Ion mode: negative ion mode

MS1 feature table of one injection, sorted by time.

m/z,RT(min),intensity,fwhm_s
1337.993,17.11,3.5e1,7
1254.933,17.11,3.2e1,4
807.615,17.11,3.2e1,5
963.755,17.11,2.5e1,5
667.515,17.11,1.7e1,3
1101.859,17.12,5.2e1,4
1011.826,17.12,4.4e1,7
1057.804,17.12,2.7e1,9
691.555,17.12,2.7e1,6
945.720,17.12,2.1e1,5
831.612,17.12,4.8e1,5
874.670,17.12,4.2e1,6
1267.941,17.12,3.4e1,3
1062.817,17.12,2.8e1,4
1037.770,17.12,2.5e1,4
1239.904,17.13,4.1e1,5
1077.811,17.13,3.9e1,3
1048.773,17.13,3.7e1,6
987.801,17.13,2.8e1,3
423.321,17.13,2.6e1,4
1233.819,17.13,2.5e1,10
994.808,17.13,2.3e1,2
1141.844,17.14,6.0e1,4
1161.868,17.14,5.3e1,8
917.702,17.14,5.0e1,6
1157.870,17.14,4.4e1,4
136.896,17.14,2.9e1,14
1055.787,17.14,2.5e1,4
996.786,17.14,2.3e1,4
1115.846,17.15,4.3e1,7
1099.855,17.15,3.1e1,3
136.901,17.15,2.2e1,5
1297.952,17.16,4.6e1,10
586.384,17.16,3.1e1,4
929.689,17.17,5.3e1,6
1163.860,17.17,4.1e1,5
918.709,17.17,3.6e1,4
613.470,17.17,3.2e1,5
711.502,17.17,3.1e1,5
1175.877,17.17,3.0e1,2
1118.857,17.18,5.9e1,15
1353.012,17.18,3.3e1,5
881.714,17.18,3.2e1,4
707.495,17.18,3.0e1,8
819.584,17.18,2.5e1,4
905.699,17.18,2.3e1,3
797.449,17.18,2.0e1,2
787.541,17.18,5.2e1,5
485.294,17.18,5.0e1,15
982.800,17.18,4.7e1,6
1177.865,17.18,3.6e1,4
991.752,17.18,2.6e1,4
574.444,17.19,3.4e1,8
968.784,17.19,3.4e1,5
873.673,17.20,4.6e1,5
759.626,17.20,4.4e1,5
1102.840,17.20,4.0e1,5
1338.997,17.20,2.6e1,5
823.631,17.20,2.5e1,11
1143.840,17.21,5.8e1,8
1117.860,17.21,5.4e1,11
1296.932,17.21,4.9e1,3
1064.801,17.21,4.6e1,10
1196.888,17.21,4.2e1,8
725.539,17.21,3.4e1,6
777.587,17.21,3.1e1,4
1269.923,17.21,2.2e1,4
760.641,17.21,2.1e1,8
1340.030,17.21,2.0e1,5
1093.871,17.22,5.1e1,6
199.854,17.22,4.5e1,5
558.414,17.22,4.2e1,3
1152.855,17.22,3.7e1,12
807.627,17.22,3.7e1,4
910.731,17.22,3.4e1,6
882.723,17.22,2.5e1,4
1050.817,17.22,2.5e1,5
1224.894,17.22,2.1e1,3
671.516,17.23,5.2e1,5
1226.917,17.23,4.5e1,12
1048.802,17.23,4.4e1,4
1144.861,17.23,3.8e1,5
1165.854,17.23,3.3e1,4
1211.901,17.23,3.2e1,3
395.266,17.23,3.1e1,4
1034.775,17.23,6.0e1,3
1150.870,17.23,4.7e1,4
1077.803,17.23,4.6e1,7
1127.825,17.23,4.4e1,4
1353.023,17.23,3.2e1,4
904.678,17.23,2.9e1,15
1116.836,17.23,2.8e1,4
847.605,17.23,2.3e1,4
1237.880,17.23,2.2e1,5
160.919,17.23,2.0e1,12
167.881,17.23,1.4e1,4
1239.925,17.24,4.4e1,3
930.705,17.24,3.7e1,4
1146.872,17.24,3.0e1,3
822.633,17.24,2.3e1,7
1297.969,17.25,4.4e1,7
1005.778,17.25,3.5e1,6
1323.948,17.25,1.9e1,4
1355.013,17.25,1.7e1,5
885.692,17.26,3.2e1,9
1153.847,17.26,3.2e1,6
1354.029,17.26,2.9e1,5
421.319,17.26,2.4e1,2
1008.762,17.26,2.4e1,4
953.799,17.27,5.0e1,5
1159.856,17.27,3.4e1,8
1241.904,17.27,3.2e1,6
1173.831,17.27,2.5e1,5
1299.939,17.27,1.6e1,3
1225.909,17.28,5.9e1,9
627.456,17.28,4.7e1,28
599.379,17.28,3.8e1,3
1156.829,17.28,3.6e1,19
700.500,17.28,3.5e1,3
919.702,17.28,2.7e1,5
667.502,17.28,2.3e1,4
1192.876,17.28,1.3e1,4
1129.834,17.29,4.8e1,4
713.515,17.29,3.4e1,9
325.200,17.29,2.3e1,7
102.938,17.29,1.8e1,4
1158.865,17.29,3.2e1,6
719.505,17.29,2.8e1,6
937.735,17.29,2.6e1,4
1252.899,17.29,2.0e1,4
571.394,17.30,5.3e1,5
899.693,17.30,4.5e1,6
703.477,17.30,4.3e1,4
929.704,17.30,4.2e1,3
691.527,17.30,4.0e1,5
655.497,17.30,3.8e1,4
395.267,17.30,2.7e1,3
837.451,17.30,2.4e1,3
1045.784,17.30,2.0e1,4
1000.808,17.31,5.0e1,6
114.938,17.31,2.6e1,19
787.544,17.31,2.5e1,5
1081.804,17.31,2.1e1,4
872.681,17.31,1.5e1,4
775.576,17.32,4.7e1,3
726.562,17.32,3.1e1,9
995.828,17.32,2.5e1,5
1180.852,17.32,2.3e1,5
924.759,17.32,2.3e1,3
263.171,17.32,1.8e1,6
1051.842,17.32,1.7e1,6
817.549,17.33,6.0e1,8
1103.847,17.33,5.5e1,4
917.684,17.33,4.7e1,4
909.737,17.33,3.8e1,8
832.616,17.33,3.2e1,4
807.636,17.34,3.8e1,6
1281.948,17.34,3.1e1,11
1079.827,17.34,2.9e1,4
808.627,17.34,1.8e1,7
1065.810,17.34,4.8e1,9
1049.793,17.34,4.6e1,8
977.744,17.34,3.5e1,7
713.196,17.34,2.6e1,12
1169.844,17.34,2.5e1,4
875.661,17.34,2.1e1,4
982.810,17.35,5.5e1,16
1129.845,17.35,5.5e1,9
903.708,17.35,4.4e1,4
144.930,17.35,3.9e1,10
1153.860,17.35,3.6e1,4
1211.875,17.35,3.6e1,5
1353.015,17.35,3.3e1,4
1146.856,17.35,3.2e1,9
701.525,17.35,2.9e1,4
1223.869,17.35,2.7e1,6
1003.766,17.35,2.2e1,4
1224.900,17.35,2.2e1,4
831.613,17.36,5.5e1,8
1104.866,17.36,4.8e1,2
899.673,17.36,4.1e1,7
1268.946,17.36,3.6e1,13
1241.930,17.36,3.1e1,5
125.931,17.36,2.4e1,22
713.184,17.37,2.9e1,5
706.504,17.37,2.2e1,4
763.586,17.38,5.7e1,13
1296.954,17.38,5.1e1,10
485.296,17.38,4.3e1,3
925.234,17.38,3.1e1,6
395.260,17.38,3.0e1,5
918.680,17.38,2.8e1,4
910.754,17.38,2.6e1,8
495.334,17.38,2.1e1,3
222.845,17.38,1.6e1,6
1239.915,17.39,5.9e1,5
599.390,17.39,5.3e1,6
144.927,17.39,4.2e1,22
1198.929,17.39,3.7e1,8
1001.812,17.39,3.4e1,11
